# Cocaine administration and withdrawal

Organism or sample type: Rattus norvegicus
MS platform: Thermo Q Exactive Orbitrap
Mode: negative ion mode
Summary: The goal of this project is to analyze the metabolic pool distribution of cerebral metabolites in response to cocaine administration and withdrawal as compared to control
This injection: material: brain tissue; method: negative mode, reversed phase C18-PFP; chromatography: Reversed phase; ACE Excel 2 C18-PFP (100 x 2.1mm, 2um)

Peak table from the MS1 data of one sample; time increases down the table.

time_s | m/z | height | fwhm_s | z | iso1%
299 | 195.1 | 2.5e4 | 2 | - | -
299 | 248.2 | 2.2e4 | 3 | - | -
299 | 519.2 | 1.8e4 | 3 | 1 | 49
299 | 325.3 | 1.7e4 | 3 | 1 | 31
299 | 277.1 | 1.5e4 | 2 | - | -
299 | 602.3 | 1.0e4 | 5 | - | -
299 | 579.4 | 6.8e3 | 3 | 1 | 54
299 | 518.4 | 6.5e3 | 2 | - | -
299 | 703.7 | 5.9e3 | 3 | - | -
299 | 537.4 | 5.9e3 | 4 | - | -
299 | 972.2 | 5.8e3 | 6 | - | -
299 | 521.2 | 5.5e3 | 10 | - | -
299 | 708.4 | 5.5e3 | 2 | - | -
300 | 464.4 | 2.6e4 | 2 | 1 | 31
300 | 343.4 | 1.8e4 | 2 | - | -
300 | 287.2 | 9.0e3 | 4 | - | -
300 | 486.3 | 6.9e3 | 2 | - | -
300 | 289.1 | 6.3e3 | 4 | - | -
300 | 988.8 | 8.7e3 | 4 | - | -
300 | 968.1 | 7.6e3 | 3 | - | -
300 | 619.1 | 7.2e3 | 4 | - | -
300 | 846.8 | 7.1e3 | 6 | - | -
300 | 601.0 | 6.9e3 | 5 | - | -
300 | 453.2 | 6.0e3 | 4 | - | -
300 | 935.7 | 5.6e3 | 4 | - | -
301 | 239.2 | 3.9e4 | 2 | - | -
301 | 943.4 | 3.5e4 | 1 | 1 | 40
301 | 539.1 | 3.2e4 | 2 | 1 | 16
301 | 292.1 | 2.9e4 | 2 | - | -
301 | 429.3 | 2.5e4 | 2 | - | -
301 | 235.2 | 2.4e4 | 3 | 1 | 24
301 | 903.2 | 2.1e4 | 2 | - | -
301 | 596.8 | 1.8e4 | 2 | - | -
301 | 859.6 | 1.7e4 | 2 | 1 | 62
301 | 513.0 | 1.6e4 | 2 | - | -
301 | 817.5 | 1.5e4 | 2 | - | -
301 | 505.1 | 1.4e4 | 2 | - | -
301 | 856.3 | 1.2e4 | 4 | - | -
301 | 965.5 | 1.1e4 | 2 | - | -
301 | 473.2 | 1.0e4 | 2 | 1 | 40
301 | 700.3 | 9.4e3 | 3 | - | -
301 | 472.4 | 7.0e3 | 7 | - | -
301 | 553.3 | 6.9e3 | 7 | - | -
301 | 443.2 | 6.9e3 | 4 | - | -
301 | 414.3 | 6.3e3 | 4 | - | -
301 | 905.1 | 6.2e3 | 4 | - | -
301 | 533.2 | 6.0e3 | 6 | - | -
301 | 992.2 | 5.9e3 | 5 | - | -
301 | 257.3 | 3.0e4 | 2 | 1 | 22
301 | 538.8 | 2.5e4 | 4 | - | -
301 | 607.2 | 1.5e4 | 5 | - | -
301 | 895.3 | 1.2e4 | 3 | - | -
301 | 629.3 | 7.9e3 | 2 | - | -
301 | 530.9 | 6.8e3 | 3 | - | -
301 | 781.2 | 6.7e3 | 4 | - | -
301 | 959.4 | 6.7e3 | 3 | - | -
301 | 867.1 | 6.6e3 | 6 | - | -
301 | 979.7 | 6.5e3 | 4 | 1 | 43
301 | 950.3 | 6.3e3 | 4 | - | -
301 | 452.4 | 5.6e3 | 6 | - | -
302 | 447.2 | 2.7e4 | 3 | 1 | 34
302 | 299.0 | 2.7e4 | 2 | - | -
302 | 211.2 | 2.3e4 | 3 | 1 | 15
302 | 215.2 | 1.9e4 | 2 | - | -
302 | 300.1 | 1.3e4 | 2 | - | -
302 | 908.9 | 7.0e3 | 4 | - | -
302 | 418.5 | 7.0e3 | 3 | - | -
302 | 512.4 | 6.7e3 | 4 | - | -
302 | 372.8 | 6.2e3 | 3 | - | -
302 | 985.2 | 6.1e3 | 3 | - | -
302 | 878.2 | 6.1e3 | 6 | - | -
302 | 634.2 | 5.8e3 | 5 | - | -
302 | 449.2 | 3.0e4 | 2 | 1 | 29
302 | 341.3 | 2.0e4 | 2 | - | -
302 | 285.2 | 1.7e4 | 3 | - | -
302 | 830.2 | 7.0e3 | 4 | - | -
302 | 392.6 | 2.0e4 | 2 | - | -
302 | 996.0 | 1.8e4 | 3 | - | -
302 | 349.1 | 1.0e4 | 7 | - | -
302 | 925.1 | 8.7e3 | 2 | - | -
302 | 608.5 | 8.0e3 | 2 | - | -
302 | 637.2 | 6.8e3 | 6 | - | -
302 | 961.6 | 6.7e3 | 3 | 1 | 94
302 | 532.5 | 6.3e3 | 4 | - | -
302 | 302.3 | 5.9e3 | 2 | - | -
303 | 531.5 | 1.0e4 | 2 | - | -
303 | 509.2 | 8.4e3 | 2 | - | -
303 | 348.6 | 7.2e3 | 2 | - | -
303 | 881.3 | 6.7e3 | 7 | 1 | 53
303 | 460.1 | 6.5e3 | 3 | - | -
303 | 540.0 | 6.1e3 | 3 | - | -
303 | 740.8 | 6.1e3 | 5 | - | -
303 | 510.3 | 6.1e3 | 7 | - | -
303 | 824.3 | 5.8e3 | 7 | - | -
303 | 978.9 | 5.6e3 | 3 | - | -
303 | 353.0 | 1.8e4 | 2 | - | -
303 | 230.2 | 1.8e4 | 1 | - | -
303 | 358.1 | 1.1e4 | 2 | - | -
303 | 418.2 | 9.3e3 | 7 | - | -
303 | 406.6 | 9.2e3 | 1 | - | -
303 | 459.4 | 8.4e3 | 6 | - | -
303 | 386.3 | 7.6e3 | 4 | - | -
303 | 655.2 | 6.1e3 | 2 | - | -
303 | 477.2 | 5.6e3 | 7 | - | -
303 | 605.1 | 5.6e3 | 4 | - | -
303 | 847.6 | 5.5e3 | 2 | - | -
304 | 291.3 | 1.7e4 | 6 | - | -
304 | 206.4 | 1.1e4 | 2 | - | -
304 | 436.8 | 1.0e4 | 2 | - | -
304 | 443.0 | 9.3e3 | 3 | - | -
304 | 870.4 | 7.0e3 | 5 | 1 | 61
304 | 441.2 | 6.3e3 | 3 | - | -
304 | 937.9 | 5.9e3 | 5 | - | -
304 | 545.3 | 5.9e3 | 6 | - | -
304 | 504.4 | 5.7e3 | 6 | - | -
304 | 998.6 | 5.5e3 | 2 | - | -
304 | 194.1 | 3.2e4 | 2 | - | -
304 | 413.3 | 9.2e3 | 5 | - | -
304 | 149.1 | 7.6e3 | 3 | - | -
304 | 342.3 | 6.5e3 | 7 | - | -
304 | 865.1 | 6.3e3 | 4 | - | -
304 | 801.5 | 6.0e3 | 4 | - | -
304 | 350.3 | 5.9e3 | 8 | - | -
304 | 622.3 | 5.6e3 | 5 | - | -
304 | 185.1 | 3.3e4 | 2 | - | -
304 | 462.9 | 2.5e4 | 2 | - | -
304 | 361.2 | 1.7e4 | 2 | 1 | 35
304 | 956.4 | 1.4e4 | 2 | - | -
304 | 205.1 | 1.3e4 | 2 | - | -
304 | 370.5 | 1.1e4 | 4 | - | -
304 | 885.8 | 8.0e3 | 4 | - | -
304 | 419.1 | 7.4e3 | 7 | - | -
304 | 958.1 | 6.2e3 | 3 | - | -
304 | 467.3 | 6.1e3 | 7 | - | -
304 | 397.2 | 6.0e3 | 5 | - | -
304 | 941.2 | 5.6e3 | 6 | - | -
305 | 385.3 | 1.1e4 | 2 | - | -
305 | 356.6 | 8.8e3 | 5 | - | -
305 | 939.7 | 8.0e3 | 3 | - | -
305 | 488.6 | 6.9e3 | 3 | - | -
305 | 444.3 | 5.9e3 | 5 | - | -
305 | 984.3 | 2.4e4 | 3 | - | -
305 | 209.2 | 1.5e4 | 2 | 1 | 24
305 | 479.3 | 1.5e4 | 2 | - | -
305 | 517.3 | 1.2e4 | 4 | 1 | 47
305 | 884.3 | 7.7e3 | 4 | - | -
305 | 353.3 | 7.2e3 | 7 | - | -
305 | 609.4 | 5.9e3 | 6 | - | -
305 | 582.2 | 5.7e3 | 3 | - | -
305 | 651.1 | 5.7e3 | 2 | - | -
306 | 265.2 | 2.9e4 | 3 | 1 | 23
306 | 245.2 | 1.4e4 | 3 | - | -
306 | 819.7 | 1.2e4 | 7 | - | -
306 | 978.2 | 7.7e3 | 7 | 1 | 79
306 | 818.2 | 7.2e3 | 2 | - | -
306 | 412.3 | 6.8e3 | 2 | - | -
306 | 936.1 | 5.5e3 | 3 | - | -
306 | 999.5 | 2.3e4 | 2 | - | -
306 | 264.4 | 7.0e3 | 5 | - | -
306 | 903.5 | 6.3e3 | 3 | - | -
306 | 925.5 | 5.9e3 | 4 | - | -
307 | 315.2 | 3.8e4 | 2 | - | -
307 | 740.5 | 1.1e4 | 3 | - | -
307 | 834.1 | 1.0e4 | 3 | - | -
307 | 421.0 | 1.0e4 | 5 | - | -
307 | 632.5 | 9.0e3 | 4 | 1 | 62
307 | 824.9 | 7.1e3 | 6 | - | -
307 | 464.3 | 6.5e3 | 4 | - | -
307 | 777.2 | 6.0e3 | 5 | - | -
307 | 795.9 | 5.7e3 | 3 | - | -
307 | 501.4 | 5.7e3 | 4 | - | -
307 | 809.5 | 5.7e3 | 3 | - | -
307 | 301.0 | 2.4e4 | 3 | - | -
307 | 611.3 | 1.0e4 | 3 | 1 | 46
307 | 952.3 | 7.9e3 | 4 | - | -
307 | 543.3 | 7.8e3 | 6 | - | -
307 | 877.7 | 7.1e3 | 3 | - | -
307 | 883.8 | 6.8e3 | 2 | - | -
307 | 861.4 | 6.8e3 | 3 | - | -
307 | 474.3 | 6.3e3 | 3 | - | -
307 | 801.1 | 6.2e3 | 3 | - | -
307 | 714.5 | 5.7e3 | 6 | - | -
307 | 337.3 | 1.6e4 | 3 | - | -
307 | 957.3 | 1.6e4 | 2 | - | -
307 | 329.2 | 1.6e4 | 3 | - | -
307 | 233.2 | 1.4e4 | 2 | - | -
307 | 900.5 | 1.1e4 | 2 | - | -
307 | 703.2 | 1.0e4 | 2 | 1 | 41
307 | 975.6 | 1.0e4 | 3 | - | -
307 | 878.8 | 9.7e3 | 3 | - | -
307 | 432.3 | 8.7e3 | 3 | - | -
307 | 396.3 | 7.0e3 | 4 | - | -
307 | 831.0 | 6.8e3 | 3 | - | -
307 | 725.1 | 6.6e3 | 3 | - | -
307 | 420.2 | 6.6e3 | 4 | - | -
308 | 498.4 | 3.0e4 | 2 | 1 | 36
308 | 337.0 | 2.6e4 | 2 | - | -
308 | 288.1 | 1.6e4 | 2 | - | -
308 | 229.1 | 1.5e4 | 4 | - | -
308 | 302.1 | 1.1e4 | 3 | - | -
308 | 973.0 | 1.1e4 | 3 | - | -
308 | 975.3 | 8.2e3 | 4 | - | -
308 | 460.4 | 8.0e3 | 6 | - | -
308 | 482.6 | 6.9e3 | 11 | - | -
308 | 526.9 | 6.0e3 | 4 | - | -
308 | 809.1 | 5.5e3 | 4 | - | -
308 | 478.3 | 5.5e3 | 3 | - | -
308 | 980.2 | 5.5e3 | 4 | 1 | 54
308 | 290.2 | 3.5e4 | 2 | - | -
308 | 951.3 | 3.3e4 | 2 | - | -
308 | 679.2 | 3.0e4 | 3 | - | -
308 | 701.1 | 2.1e4 | 3 | - | -
308 | 479.3 | 1.5e4 | 2 | 1 | 43
308 | 449.4 | 1.4e4 | 3 | - | -
308 | 430.3 | 1.3e4 | 2 | - | -
308 | 739.8 | 9.3e3 | 4 | - | -
309 | 448.4 | 2.8e4 | 2 | - | -
309 | 740.7 | 2.3e4 | 2 | 1 | 40
309 | 304.3 | 1.7e4 | 1 | - | -
309 | 416.3 | 9.5e3 | 4 | - | -
309 | 862.7 | 9.3e3 | 6 | - | -
309 | 305.2 | 9.3e3 | 5 | - | -
309 | 994.2 | 7.6e3 | 2 | - | -
309 | 481.6 | 6.5e3 | 2 | - | -
309 | 899.3 | 6.4e3 | 2 | - | -
309 | 852.6 | 6.1e3 | 2 | - | -
309 | 457.3 | 3.8e4 | 2 | 1 | 35
309 | 402.2 | 2.5e4 | 2 | - | -
309 | 320.3 | 1.4e4 | 4 | - | -
309 | 235.2 | 1.1e4 | 6 | - | -
309 | 408.2 | 1.0e4 | 3 | - | -
309 | 540.2 | 9.4e3 | 2 | - | -
309 | 581.1 | 8.7e3 | 4 | - | -
309 | 970.2 | 7.6e3 | 4 | - | -
309 | 697.6 | 7.3e3 | 9 | - | -
309 | 880.1 | 7.2e3 | 3 | - | -
309 | 563.3 | 7.2e3 | 2 | - | -
309 | 985.7 | 6.1e3 | 3 | - | -
309 | 594.6 | 6.0e3 | 2 | - | -
309 | 962.1 | 5.6e3 | 9 | - | -
309 | 437.3 | 5.6e3 | 7 | - | -
309 | 475.0 | 3.8e4 | 2 | 1 | 26
309 | 839.1 | 1.6e4 | 3 | 1 | 40
309 | 494.1 | 1.6e4 | 2 | - | -
309 | 845.3 | 1.2e4 | 4 | - | -
309 | 507.4 | 7.6e3 | 3 | - | -
309 | 489.0 | 6.4e3 | 3 | - | -
309 | 601.3 | 5.7e3 | 2 | - | -
309 | 718.4 | 5.6e3 | 3 | - | -
310 | 319.2 | 2.7e4 | 7 | - | -
310 | 203.2 | 2.3e4 | 1 | - | -
310 | 823.6 | 1.7e4 | 1 | - | -
310 | 999.3 | 1.2e4 | 4 | - | -
310 | 381.3 | 1.2e4 | 3 | - | -
310 | 864.6 | 9.3e3 | 2 | - | -
310 | 875.8 | 9.0e3 | 6 | - | -
310 | 557.5 | 8.8e3 | 3 | - | -
310 | 648.9 | 8.8e3 | 4 | - | -
310 | 698.1 | 8.6e3 | 2 | - | -
310 | 169.1 | 7.7e3 | 4 | - | -
310 | 937.3 | 7.5e3 | 4 | - | -
310 | 506.4 | 7.5e3 | 2 | - | -
310 | 654.8 | 6.8e3 | 2 | - | -
310 | 829.0 | 6.6e3 | 5 | - | -
310 | 954.4 | 6.3e3 | 5 | - | -
310 | 866.4 | 5.6e3 | 9 | - | -
310 | 810.3 | 1.8e4 | 4 | - | -
310 | 890.3 | 1.3e4 | 3 | - | -
310 | 340.4 | 1.2e4 | 4 | - | -
310 | 431.3 | 1.1e4 | 2 | - | -
310 | 363.1 | 1.0e4 | 3 | 1 | 36
310 | 646.4 | 7.9e3 | 3 | - | -
310 | 770.2 | 7.5e3 | 4 | - | -
310 | 469.9 | 7.5e3 | 1 | - | -
310 | 310.3 | 7.4e3 | 4 | - | -
310 | 671.4 | 6.6e3 | 5 | - | -
310 | 861.8 | 6.5e3 | 2 | - | -
310 | 979.9 | 6.3e3 | 3 | - | -
310 | 530.3 | 5.7e3 | 6 | - | -
310 | 769.3 | 5.6e3 | 9 | - | -
311 | 977.1 | 3.7e4 | 2 | - | -
311 | 263.2 | 2.2e4 | 2 | - | -
311 | 705.3 | 2.0e4 | 3 | - | -
311 | 414.4 | 1.1e4 | 5 | - | -
311 | 289.2 | 1.1e4 | 4 | - | -
311 | 433.0 | 9.8e3 | 4 | - | -
311 | 727.0 | 7.4e3 | 3 | - | -
311 | 163.1 | 6.4e3 | 2 | - | -
311 | 384.4 | 1.5e4 | 2 | - | -
311 | 817.9 | 1.1e4 | 5 | - | -
311 | 385.3 | 8.9e3 | 5 | - | -
311 | 932.6 | 8.3e3 | 2 | - | -
311 | 794.3 | 6.7e3 | 4 | 1 | 54
311 | 440.3 | 5.6e3 | 7 | - | -
311 | 291.3 | 2.0e4 | 2 | - | -
311 | 417.2 | 1.6e4 | 3 | - | -
311 | 370.3 | 1.3e4 | 4 | - | -
311 | 444.6 | 1.3e4 | 4 | - | -
311 | 565.4 | 1.1e4 | 3 | - | -
311 | 699.4 | 7.9e3 | 4 | - | -
311 | 481.2 | 7.3e3 | 2 | - | -
311 | 649.5 | 6.9e3 | 4 | - | -
311 | 770.7 | 5.9e3 | 3 | - | -
311 | 771.2 | 5.8e3 | 2 | 1 | 76
312 | 399.2 | 3.2e4 | 3 | - | -
312 | 267.3 | 2.1e4 | 2 | 1 | 29
312 | 978.6 | 1.5e4 | 5 | - | -
312 | 999.7 | 1.2e4 | 7 | - | -
312 | 952.1 | 1.0e4 | 3 | - | -
312 | 811.0 | 9.0e3 | 5 | - | -
312 | 963.2 | 8.1e3 | 4 | 1 | 57
312 | 888.4 | 6.9e3 | 3 | - | -
312 | 965.6 | 6.9e3 | 4 | - | -
312 | 195.1 | 6.6e3 | 2 | - | -
312 | 454.5 | 5.5e3 | 6 | - | -
312 | 387.2 | 2.5e4 | 2 | 1 | 42
312 | 356.2 | 2.3e4 | 2 | - | -
312 | 541.2 | 2.1e4 | 2 | 1 | 34
312 | 977.9 | 1.7e4 | 6 | - | -
312 | 562.8 | 1.3e4 | 2 | - | -
312 | 410.6 | 9.9e3 | 3 | - | -
312 | 869.3 | 9.6e3 | 5 | - | -
312 | 925.2 | 9.4e3 | 6 | - | -
312 | 879.7 | 9.1e3 | 3 | - | -
312 | 383.3 | 8.8e3 | 4 | - | -
312 | 842.4 | 7.6e3 | 3 | - | -
312 | 860.4 | 6.9e3 | 2 | - | -
312 | 511.4 | 5.6e3 | 3 | - | -
313 | 812.0 | 2.0e4 | 2 | - | -
313 | 461.3 | 1.8e4 | 3 | - | -
313 | 243.3 | 1.8e4 | 4 | - | -
313 | 343.3 | 1.4e4 | 3 | - | -
313 | 816.5 | 9.9e3 | 6 | - | -
313 | 715.4 | 8.7e3 | 4 | - | -
313 | 327.3 | 8.5e3 | 3 | - | -
313 | 486.9 | 7.7e3 | 5 | - | -
313 | 821.2 | 3.0e4 | 3 | - | -
313 | 403.2 | 2.7e4 | 2 | - | -
313 | 306.3 | 1.6e4 | 2 | - | -
313 | 307.3 | 1.6e4 | 2 | - | -
313 | 464.4 | 1.2e4 | 1 | - | -
313 | 905.2 | 1.2e4 | 3 | 1 | 75
313 | 806.5 | 1.1e4 | 6 | - | -
313 | 158.1 | 1.1e4 | 2 | - | -
313 | 981.0 | 1.0e4 | 4 | - | -
313 | 314.3 | 1.0e4 | 3 | - | -
313 | 101.0 | 1.0e4 | 6 | - | -
313 | 885.7 | 9.8e3 | 4 | - | -
313 | 956.1 | 8.3e3 | 9 | 1 | 65
313 | 159.1 | 7.6e3 | 2 | - | -
313 | 612.6 | 7.1e3 | 5 | - | -
313 | 479.3 | 7.0e3 | 2 | - | -
313 | 509.1 | 6.1e3 | 2 | - | -
314 | 371.1 | 2.7e4 | 2 | 1 | 32
314 | 863.8 | 1.8e4 | 3 | - | -
314 | 585.6 | 1.4e4 | 3 | - | -
314 | 436.4 | 1.2e4 | 3 | - | -
314 | 358.5 | 1.1e4 | 3 | - | -
314 | 931.0 | 9.6e3 | 5 | - | -
314 | 121.1 | 8.8e3 | 6 | - | -
314 | 953.4 | 7.6e3 | 6 | - | -
314 | 629.2 | 7.4e3 | 3 | - | -
314 | 552.9 | 5.9e3 | 6 | - | -
314 | 663.3 | 3.4e4 | 2 | 1 | 40
314 | 977.7 | 3.0e4 | 3 | - | -
314 | 380.9 | 2.4e4 | 2 | - | -
314 | 435.3 | 2.4e4 | 2 | - | -
314 | 465.0 | 2.3e4 | 3 | 1 | 34
314 | 834.5 | 2.3e4 | 7 | 1 | 42
314 | 604.7 | 2.2e4 | 2 | - | -
314 | 685.4 | 2.0e4 | 3 | - | -
314 | 373.2 | 1.5e4 | 3 | - | -
314 | 980.3 | 1.5e4 | 3 | - | -
314 | 802.3 | 1.4e4 | 5 | - | -
314 | 189.0 | 1.3e4 | 6 | - | -
314 | 823.5 | 1.3e4 | 7 | 1 | 41
314 | 645.1 | 1.3e4 | 5 | - | -
314 | 453.3 | 1.2e4 | 4 | - | -
314 | 644.2 | 1.2e4 | 4 | - | -
314 | 515.7 | 1.2e4 | 3 | - | -
314 | 718.6 | 1.2e4 | 4 | - | -
314 | 113.0 | 1.0e4 | 37 | - | -
314 | 780.8 | 1.0e4 | 4 | - | -
314 | 878.4 | 9.7e3 | 9 | - | -
314 | 609.4 | 9.5e3 | 2 | - | -
314 | 795.6 | 9.2e3 | 3 | - | -
314 | 702.5 | 8.5e3 | 4 | - | -
314 | 601.2 | 7.8e3 | 4 | - | -
314 | 920.5 | 7.4e3 | 3 | - | -
314 | 304.3 | 7.0e3 | 3 | - | -
314 | 137.1 | 6.9e3 | 7 | - | -
314 | 760.7 | 6.6e3 | 3 | - | -
314 | 726.5 | 6.1e3 | 3 | - | -
314 | 746.2 | 5.7e3 | 2 | - | -
314 | 801.0 | 3.5e4 | 2 | 1 | 8
314 | 569.2 | 2.9e4 | 3 | - | -
314 | 184.2 | 2.8e4 | 3 | - | -
314 | 903.8 | 2.7e4 | 4 | - | -
314 | 441.4 | 2.7e4 | 2 | - | -
314 | 450.5 | 2.3e4 | 2 | - | -
